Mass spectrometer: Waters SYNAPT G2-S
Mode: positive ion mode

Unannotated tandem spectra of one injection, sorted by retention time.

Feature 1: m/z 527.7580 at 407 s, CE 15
strong (>30%): 110.072 120.081 129.102 312.050 346.030 460.018 470.723 492.737 501.265 506.735

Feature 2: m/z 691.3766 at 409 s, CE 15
strong (>30%): 657.903 659.227 661.050 662.140 662.250 677.307 683.113 686.346 687.365 691.379

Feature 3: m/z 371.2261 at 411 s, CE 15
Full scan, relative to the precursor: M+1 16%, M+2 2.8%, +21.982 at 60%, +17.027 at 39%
strong (>30%): 119.048 129.105 130.087 133.085 169.133 183.786 211.153 253.166 294.893 360.282

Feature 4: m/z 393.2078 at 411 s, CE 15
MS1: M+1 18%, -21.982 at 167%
strong (>30%): 393.208

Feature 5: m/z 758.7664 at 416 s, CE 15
strong (>30%): 141.101 159.076 240.132 245.077 288.117 316.110 355.121 715.363 751.895 755.158

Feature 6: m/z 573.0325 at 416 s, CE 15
strong (>30%): 129.104 428.237 507.016 511.271 511.525 522.940 541.020 573.030
medium (5-30%): 110.071 512.027

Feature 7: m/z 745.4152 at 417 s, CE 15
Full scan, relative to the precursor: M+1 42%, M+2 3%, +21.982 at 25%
strong (>30%): 129.102 669.288 697.326 701.804 713.679 721.011 729.303 745.409 745.425
medium (5-30%): 343.233

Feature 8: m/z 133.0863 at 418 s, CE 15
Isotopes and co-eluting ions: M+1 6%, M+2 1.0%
strong (>30%): 103.055 107.060 116.048

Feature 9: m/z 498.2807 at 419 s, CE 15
strong (>30%): 120.081 126.056 129.105 136.063 136.075 146.097 208.113 268.192 348.207 460.933

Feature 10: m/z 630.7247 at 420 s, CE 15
strong (>30%): 129.102 550.753 592.917 596.259 614.818 630.722 630.734
medium (5-30%): 526.289 585.701 590.285

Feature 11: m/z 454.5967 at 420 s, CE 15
strong (>30%): 127.051 129.103 162.922 172.084 184.108 226.139 231.092 276.888 327.694 371.197

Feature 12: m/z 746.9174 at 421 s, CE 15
strong (>30%): 279.141 383.227 595.703 613.764 681.268 720.705 731.000 734.309 740.887 746.919

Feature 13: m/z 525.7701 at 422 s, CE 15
strong (>30%): 110.072 129.099 130.050 136.073 137.069 146.069 183.147 186.109 195.075 291.087

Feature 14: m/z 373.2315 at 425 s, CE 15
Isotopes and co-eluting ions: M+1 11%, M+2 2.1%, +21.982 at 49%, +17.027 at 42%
strong (>30%): 170.917 172.089 183.065 243.087 252.105 256.054 260.847 290.064 295.014 368.100

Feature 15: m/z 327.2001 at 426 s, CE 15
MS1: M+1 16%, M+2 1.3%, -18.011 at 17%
strong (>30%): 138.057 141.139 205.832 207.836 209.875 213.158 245.124 249.828 254.112 281.115

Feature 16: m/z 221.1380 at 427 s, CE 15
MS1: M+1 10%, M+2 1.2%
strong (>30%): 118.074 138.001 138.961 140.957 153.910 180.801 189.071 194.997 196.091 202.224

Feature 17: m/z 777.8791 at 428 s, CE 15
strong (>30%): 129.105 199.070 731.797 753.981 755.379 773.880 773.906 774.385 774.622 777.869

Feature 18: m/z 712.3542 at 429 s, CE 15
strong (>30%): 129.103 368.185 555.250 618.320 630.326 657.332 663.841 679.862 685.831 705.367

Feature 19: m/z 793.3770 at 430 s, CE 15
strong (>30%): 129.103 354.719 671.352 723.527 763.301 780.496 789.782 790.959 791.569 793.366

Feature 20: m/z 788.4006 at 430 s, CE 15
strong (>30%): 226.119 707.622 746.859 788.397 788.409
medium (5-30%): 129.103 462.881 750.349 765.587 769.865

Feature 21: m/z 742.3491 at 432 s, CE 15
strong (>30%): 129.104 256.143 450.238 624.250 677.310 706.457 719.523 721.366 732.985 733.348

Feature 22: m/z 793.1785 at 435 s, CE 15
strong (>30%): 227.067 415.761 632.942 712.628 723.611 753.994 758.381 789.657 790.099 791.616

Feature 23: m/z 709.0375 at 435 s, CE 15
strong (>30%): 110.071 136.074 147.076 169.097 169.135 550.260 658.941 671.835 698.309 701.321

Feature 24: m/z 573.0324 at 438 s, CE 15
strong (>30%): 102.055 120.081 155.048 385.224 469.846 492.736 511.518 512.996 516.188 558.787

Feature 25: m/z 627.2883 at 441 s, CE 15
strong (>30%): 596.246 604.760 605.255 605.267 618.285 627.279 627.291
medium (5-30%): 590.274 612.281 618.781

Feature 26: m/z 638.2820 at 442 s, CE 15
strong (>30%): 110.071 129.101 497.799 509.236 567.218 576.272 628.303 631.118 631.312 635.569

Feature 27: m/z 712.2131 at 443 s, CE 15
strong (>30%): 529.336 630.437 641.932 655.937 665.871 666.307 668.335 669.248 675.374 700.308

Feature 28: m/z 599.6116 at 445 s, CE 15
strong (>30%): 110.072 120.082 129.102 133.986 175.120 351.212 433.227 537.280 575.555 597.304

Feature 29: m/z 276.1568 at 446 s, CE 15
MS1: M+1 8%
strong (>30%): 201.046
medium (5-30%): 171.033 173.050 189.070 202.050 207.081 247.075 263.068 264.072 265.086

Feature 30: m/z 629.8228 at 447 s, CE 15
strong (>30%): 115.088 129.103 136.078 181.097 515.776 516.774 541.585 584.522 600.086 629.817

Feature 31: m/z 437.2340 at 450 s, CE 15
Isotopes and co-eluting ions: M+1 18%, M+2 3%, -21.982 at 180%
strong (>30%): 437.234

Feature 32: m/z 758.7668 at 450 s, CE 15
strong (>30%): 129.101 316.109 406.161 644.238 681.126 694.570 710.165 721.919 741.347 749.777

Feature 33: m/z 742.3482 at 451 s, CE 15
strong (>30%): 561.983 658.694 661.648 662.294 693.367 711.707 715.326 734.106 738.604 742.359

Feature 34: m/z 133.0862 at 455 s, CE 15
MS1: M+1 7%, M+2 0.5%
strong (>30%): 119.034

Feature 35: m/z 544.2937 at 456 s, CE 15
strong (>30%): 110.072 130.049 136.077 195.080 211.142 383.228 415.144 503.786 540.517 540.965

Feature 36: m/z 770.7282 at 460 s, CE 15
strong (>30%): 129.102 770.722 770.736
medium (5-30%): 185.093 213.088 226.119 240.134 767.725 767.889 768.058

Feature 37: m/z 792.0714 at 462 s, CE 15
strong (>30%): 792.068
medium (5-30%): 129.102 213.086 722.867 745.634 779.894 789.068
weak (<5%): 226.116 774.142 789.234

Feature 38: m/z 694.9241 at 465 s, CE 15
strong (>30%): 129.102 655.733 655.943 656.342
medium (5-30%): 635.514 635.726 655.751 657.542 661.336 661.545

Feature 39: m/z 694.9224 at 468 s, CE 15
strong (>30%): 129.103 226.120 586.680 628.634 655.953 668.880
medium (5-30%): 585.836 616.725 641.287 693.346

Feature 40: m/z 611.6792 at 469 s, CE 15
strong (>30%): 110.072 127.048 129.103 231.043 427.197 515.995 565.672 567.777 588.619 598.635

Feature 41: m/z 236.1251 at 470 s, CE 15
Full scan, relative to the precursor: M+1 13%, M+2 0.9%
strong (>30%): 236.125
medium (5-30%): 109.143 118.981 132.904 133.911 140.960 175.187 193.044 200.115 205.003

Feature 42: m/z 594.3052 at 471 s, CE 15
strong (>30%): 129.102
medium (5-30%): 120.082 185.090 209.092 213.085 226.121 258.144 543.453 543.621 557.672

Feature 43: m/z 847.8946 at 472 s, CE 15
strong (>30%): 757.384 757.728 844.436 847.901
medium (5-30%): 129.103 749.651 757.045 805.667 844.685 844.936

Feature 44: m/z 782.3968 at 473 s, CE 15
strong (>30%): 129.102 141.103 240.133 726.651 749.330 761.049 766.968 779.224 780.718 782.394

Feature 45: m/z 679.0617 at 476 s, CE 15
strong (>30%): 129.103 655.542 655.740 655.951 656.142
medium (5-30%): 226.118 240.133 635.524 656.352 661.545

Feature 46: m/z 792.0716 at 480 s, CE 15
strong (>30%): 792.070
medium (5-30%): 129.102 774.135 789.233 789.404
weak (<5%): 240.136 722.863 769.883 773.633 789.563

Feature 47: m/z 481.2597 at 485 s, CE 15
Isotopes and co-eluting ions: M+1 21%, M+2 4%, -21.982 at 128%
strong (>30%): 481.260

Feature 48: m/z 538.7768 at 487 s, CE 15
strong (>30%): 102.056 129.101 226.117 237.134 500.266 507.301
medium (5-30%): 130.047 178.135 439.238 523.264

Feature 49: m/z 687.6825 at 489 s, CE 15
strong (>30%): 129.103 687.686
medium (5-30%): 239.151 240.101 255.145 615.512 630.395 653.231 682.347 684.329

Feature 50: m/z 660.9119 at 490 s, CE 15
strong (>30%): 120.082 129.105 447.165 605.881 614.848 620.910 646.315 655.736 656.343 658.189

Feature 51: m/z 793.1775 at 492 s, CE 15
strong (>30%): 245.074 316.113 766.143 773.892 781.384 783.383 789.573 789.989 790.218 791.566

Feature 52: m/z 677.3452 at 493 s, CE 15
strong (>30%): 129.104 136.076 185.093 624.879
medium (5-30%): 600.262 639.535 652.536 656.142 674.770 677.351

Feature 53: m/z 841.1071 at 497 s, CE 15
strong (>30%): 155.083 169.097 283.137 417.219 418.219 663.572 699.344 810.971 824.443 824.858

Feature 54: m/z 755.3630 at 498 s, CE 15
strong (>30%): 129.103 136.077 159.075 217.082 288.116 467.263 711.893 735.529 752.992 755.364

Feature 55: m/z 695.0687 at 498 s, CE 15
strong (>30%): 129.101 171.074 633.539 652.153 658.826 662.362 675.661 676.050 676.763 695.065

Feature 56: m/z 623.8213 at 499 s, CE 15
strong (>30%): 115.087 120.083 129.104 314.173 348.196 440.243 467.730 545.757 560.605 621.452

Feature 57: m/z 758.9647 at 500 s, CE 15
strong (>30%): 112.041 129.103 187.074 227.066 245.077 316.113 387.149 631.214 688.042 712.313

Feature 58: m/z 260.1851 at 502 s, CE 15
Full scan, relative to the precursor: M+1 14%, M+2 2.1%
strong (>30%): 111.936 146.082 151.921 157.901 173.870 200.927 202.988 229.110 236.112 260.185

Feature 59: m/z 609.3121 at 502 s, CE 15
strong (>30%): 120.084 129.100 143.116 210.098 380.174 464.185 499.265 560.945 600.637 609.311

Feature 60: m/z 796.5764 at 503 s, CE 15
strong (>30%): 129.102 620.698 751.540 764.292 777.394 781.026 783.721 789.740 794.640 796.588

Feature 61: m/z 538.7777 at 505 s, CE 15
strong (>30%): 129.102 226.116 350.783 475.995 497.302 500.217 502.917 528.263 536.616
medium (5-30%): 507.732

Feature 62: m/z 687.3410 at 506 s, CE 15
strong (>30%): 129.103 136.074 507.231 607.677 627.908 668.055 681.039 681.382 682.195 683.016

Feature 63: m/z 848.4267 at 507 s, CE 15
strong (>30%): 848.431
medium (5-30%): 730.115 783.859 815.375 825.098 834.383 834.668 841.325 843.915 846.909

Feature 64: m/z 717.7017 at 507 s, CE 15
strong (>30%): 110.071 514.760 565.225 658.140 675.274 699.919 710.566 712.079 712.365 717.708

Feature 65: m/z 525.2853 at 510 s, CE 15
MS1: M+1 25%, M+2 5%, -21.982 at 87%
strong (>30%): 525.285

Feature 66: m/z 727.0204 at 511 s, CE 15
strong (>30%): 472.165 658.966 675.078 689.258 698.335 703.064 712.543 719.338 719.564 725.330

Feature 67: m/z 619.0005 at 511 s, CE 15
strong (>30%): 110.073 120.081 129.102 130.086 195.110 236.146 540.811 581.197 607.318 618.992

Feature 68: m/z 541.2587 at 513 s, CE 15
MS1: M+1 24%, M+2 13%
strong (>30%): 541.259
weak (<5%): 110.072 120.081 129.103 186.161 190.806 262.116 472.896 500.692 514.340

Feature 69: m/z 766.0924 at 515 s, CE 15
strong (>30%): 129.101 615.349 696.629 720.902 721.397 738.418 738.914 766.095
medium (5-30%): 715.655 726.101

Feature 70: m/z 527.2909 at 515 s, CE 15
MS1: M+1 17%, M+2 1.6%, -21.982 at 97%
strong (>30%): 338.183 527.292
medium (5-30%): 133.063 183.145 211.140 363.703 364.678 371.297 497.024 514.832

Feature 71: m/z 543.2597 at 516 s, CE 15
strong (>30%): 129.101 226.151 226.157 237.128 245.117 429.878 469.788 505.922 519.181 536.692

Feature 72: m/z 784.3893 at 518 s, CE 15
strong (>30%): 101.989 136.063 183.149 348.070 439.101 674.096 676.516 736.346 754.854 784.383

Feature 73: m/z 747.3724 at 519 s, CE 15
strong (>30%): 102.056 244.128 341.184 559.282 667.135 711.324 725.060 729.983 733.991 747.371

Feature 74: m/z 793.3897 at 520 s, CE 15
strong (>30%): 129.102 185.088 635.832 696.601 766.467 772.718 779.385 789.999 793.379 793.400

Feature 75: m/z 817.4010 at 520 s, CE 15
strong (>30%): 155.083 185.094 727.515 763.994 768.895 784.050 797.380 808.885 814.700 817.394

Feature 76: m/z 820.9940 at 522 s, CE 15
strong (>30%): 185.092 226.122 256.127 327.165 680.318 782.072 786.148 798.202 803.245 815.794

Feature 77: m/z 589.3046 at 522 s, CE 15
strong (>30%): 110.070 120.082 129.103 130.049 136.077 201.124 231.897 399.234 525.638 548.278

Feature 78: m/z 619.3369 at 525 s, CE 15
strong (>30%): 110.072 129.102 201.125 307.855 474.794 496.033 565.844 587.282 601.254 612.230

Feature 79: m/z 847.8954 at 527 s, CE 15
strong (>30%): 129.103 847.890 847.907
medium (5-30%): 213.087 226.119 544.205 725.855 774.838 832.332 835.608

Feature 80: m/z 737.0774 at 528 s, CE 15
strong (>30%): 129.103 694.898 737.083
medium (5-30%): 115.087 226.116 562.327 596.341 646.874 695.409 704.123

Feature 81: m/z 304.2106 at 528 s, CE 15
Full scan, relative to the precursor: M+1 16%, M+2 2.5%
strong (>30%): 125.096 142.031 144.104 228.902 304.212
medium (5-30%): 195.883 209.870 210.100 214.885 229.835

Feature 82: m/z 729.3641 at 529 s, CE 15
strong (>30%): 129.103 139.089 226.116 618.961 677.844 685.773 697.859 701.804 706.272 707.340

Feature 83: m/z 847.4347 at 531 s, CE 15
strong (>30%): 714.023 747.688 780.044 789.194 789.996 813.194 834.284 845.317 845.909 847.438

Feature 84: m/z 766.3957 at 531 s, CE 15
strong (>30%): 751.702 751.722 752.046 752.383 766.385
medium (5-30%): 726.787 730.347 735.502 762.008 766.404

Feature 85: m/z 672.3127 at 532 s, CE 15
strong (>30%): 110.071 120.079 129.103 316.125 525.211 645.034 646.513 646.651 650.067 660.631

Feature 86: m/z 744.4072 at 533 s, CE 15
strong (>30%): 129.102 509.233 651.026 724.591 731.845 737.036 739.412 740.039 741.950 744.409

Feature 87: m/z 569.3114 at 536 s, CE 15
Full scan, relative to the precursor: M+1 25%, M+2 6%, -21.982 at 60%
strong (>30%): 569.311

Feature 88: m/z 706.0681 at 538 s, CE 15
strong (>30%): 110.070 129.103 302.132 621.305 638.372 642.709 660.128 692.544 702.159 702.489

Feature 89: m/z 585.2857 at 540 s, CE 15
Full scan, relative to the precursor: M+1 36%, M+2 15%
strong (>30%): 585.280 585.292
medium (5-30%): 120.079 129.105 183.149 185.091 474.995 525.534 530.191 580.595

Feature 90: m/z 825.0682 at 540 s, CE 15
strong (>30%): 825.061 825.079
medium (5-30%): 129.103 664.682 720.084 759.362 816.346 817.412 820.095 822.272

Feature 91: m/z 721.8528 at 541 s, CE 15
strong (>30%): 117.066 129.100 129.107 410.200 616.310 650.979 654.493 695.345 709.955 719.861

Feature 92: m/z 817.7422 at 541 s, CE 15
strong (>30%): 756.375 756.713
medium (5-30%): 227.100 729.052 750.383 757.035 766.825 789.255 800.052 802.893

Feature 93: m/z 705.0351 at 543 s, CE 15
strong (>30%): 129.103 136.077 338.827 648.082 652.321 670.282 677.905 684.340 697.383 705.034

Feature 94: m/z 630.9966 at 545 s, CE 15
strong (>30%): 110.072 129.102 136.076 226.120 576.287 587.817 616.746 618.034 627.329 629.312

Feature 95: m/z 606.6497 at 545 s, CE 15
strong (>30%): 110.071 120.081 155.081 169.097 426.219 455.729 471.211 548.276 570.551 592.769

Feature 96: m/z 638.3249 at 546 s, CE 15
strong (>30%): 110.071 136.076 150.055 181.062 195.114 530.608 540.951 573.882 610.333 635.559

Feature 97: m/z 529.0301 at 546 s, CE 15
strong (>30%): 120.081 127.086 129.102 183.149 326.869 357.193 486.319 501.269 505.180 526.723

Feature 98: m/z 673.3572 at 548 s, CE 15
strong (>30%): 126.056 129.102 130.050 185.060 430.238 568.293 651.985 663.841 666.305 670.306

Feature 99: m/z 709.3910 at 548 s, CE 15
strong (>30%): 110.072 129.101 437.746 597.289 601.002 637.204 686.340 696.005 697.443 709.389

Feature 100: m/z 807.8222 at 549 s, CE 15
strong (>30%): 129.103 645.493 694.539 734.144 770.000 770.868 772.972 774.530 802.679 807.821

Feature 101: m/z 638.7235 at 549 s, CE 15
strong (>30%): 110.072 120.085 129.102 574.480 579.269 598.130 635.565 636.489 636.860 637.111

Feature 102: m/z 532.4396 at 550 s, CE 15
strong (>30%): 120.080 136.077 194.093 195.115 213.123 254.116 313.045 339.224 428.206 516.255

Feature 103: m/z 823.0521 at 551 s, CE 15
strong (>30%): 129.101 130.050 539.289 642.389 744.398 775.133 794.153 803.530 823.040 823.057

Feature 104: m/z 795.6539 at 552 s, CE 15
strong (>30%): 795.655
medium (5-30%): 197.128 712.339 727.298 756.179 771.313 778.388 783.763 791.267 793.407

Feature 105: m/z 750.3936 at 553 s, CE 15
strong (>30%): 110.070 136.076 568.279 693.366 724.669 738.276 741.671 746.475 748.877 750.392

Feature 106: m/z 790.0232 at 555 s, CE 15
strong (>30%): 120.080 512.258 543.253 712.828 746.528 764.319 771.406 773.316 782.729 782.743

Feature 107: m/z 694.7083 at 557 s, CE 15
strong (>30%): 120.081 129.104 173.128 584.255 613.352 641.697 689.026 690.578 694.702 694.715

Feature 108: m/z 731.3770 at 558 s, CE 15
strong (>30%): 101.071 159.094 394.228 625.949 649.917 690.319 716.607 727.683 728.893 731.375

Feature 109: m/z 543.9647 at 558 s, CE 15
strong (>30%): 120.082 129.102 184.116 227.109 269.081 428.255 463.233 506.617 521.310 530.336

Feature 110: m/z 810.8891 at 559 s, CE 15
strong (>30%): 110.070 127.090 692.121 708.376 750.900 770.898 774.865 777.211 795.433 798.543

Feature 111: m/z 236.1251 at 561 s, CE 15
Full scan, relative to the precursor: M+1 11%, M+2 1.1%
strong (>30%): 236.125
weak (<5%): 128.912 132.903 140.048 167.916 175.150 190.004 197.953 198.936 200.828

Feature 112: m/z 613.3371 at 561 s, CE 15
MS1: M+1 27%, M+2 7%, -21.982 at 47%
strong (>30%): 613.338

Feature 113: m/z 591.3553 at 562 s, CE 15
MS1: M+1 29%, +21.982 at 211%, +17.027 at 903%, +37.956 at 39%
strong (>30%): 110.071 120.081 133.085 136.077 177.115 284.157 358.309 439.262 478.779 556.284

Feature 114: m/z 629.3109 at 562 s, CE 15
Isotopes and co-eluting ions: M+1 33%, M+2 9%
strong (>30%): 629.313
medium (5-30%): 110.071 115.088 120.081 129.103 231.042 475.511 495.597 607.558 624.314

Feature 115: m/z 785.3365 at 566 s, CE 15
strong (>30%): 785.330
medium (5-30%): 126.053 284.124 676.841 688.839 740.353 762.805 763.308 763.820 765.976

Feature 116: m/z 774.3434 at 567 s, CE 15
strong (>30%): 752.320 752.815 774.336 774.355
medium (5-30%): 129.102 662.949 740.010 751.824 765.884 766.339

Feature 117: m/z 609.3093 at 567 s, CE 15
strong (>30%): 110.071 129.103 140.082 245.109 286.095 427.187 494.668 604.338 606.672 607.405

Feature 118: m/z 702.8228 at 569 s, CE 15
strong (>30%): 102.055 110.070 146.064 174.055 195.113 542.286 612.301 613.306 697.215 698.312
